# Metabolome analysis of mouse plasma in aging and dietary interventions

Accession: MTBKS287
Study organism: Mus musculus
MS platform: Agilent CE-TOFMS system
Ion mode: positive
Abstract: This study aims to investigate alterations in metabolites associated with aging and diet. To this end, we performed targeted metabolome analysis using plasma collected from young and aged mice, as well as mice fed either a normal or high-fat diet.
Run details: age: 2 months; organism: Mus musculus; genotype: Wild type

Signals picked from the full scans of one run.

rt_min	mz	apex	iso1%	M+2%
0.14	64.979	2.5e3	-	-
0.16	67.209	2.9e3	-	-
0.16	83.149	2.4e3	-	-
0.17	163.991	3.1e3	-	-
0.18	297.238	2.6e3	-	-
0.18	179.023	2.5e3	-	-
0.19	66.277	7.2e3	-	-
0.22	64.997	2.6e3	-	-
0.23	64.018	2.6e3	-	-
0.24	97.173	3.5e3	-	-
0.25	67.025	3.1e3	-	-
0.25	182.038	2.6e3	-	-
0.26	161.059	4.6e3	-	-
0.26	311.254	4.2e3	-	-
0.27	487.365	3.2e3	-	-
0.28	65.986	8.8e3	-	-
0.28	87.084	2.7e3	-	-
0.32	116.986	4.0e3	-	-
0.32	66.813	3.7e3	-	-
0.33	83.149	2.4e3	-	-
0.34	66.160	1.3e4	-	-
0.34	66.870	3.7e3	-	-
0.34	385.298	2.3e3	-	-
0.36	65.874	1.1e4	-	-
0.37	311.260	4.3e3	-	-
0.38	355.287	5.3e3	-	-
0.38	107.069	3.4e3	-	-
0.38	87.077	2.4e3	-	-
0.40	66.024	8.6e3	-	-
0.44	66.935	3.4e3	-	-
0.44	413.330	3.4e3	-	-
0.45	64.022	2.5e3	-	-
0.45	68.067	2.5e3	-	-
0.47	311.254	4.7e3	-	-
0.48	116.986	3.4e3	-	-
0.48	117.010	2.3e3	-	-
0.50	66.160	1.2e4	-	-
0.55	67.342	2.4e3	-	-
0.56	66.230	8.1e3	-	-
0.56	66.352	6.4e3	-	-
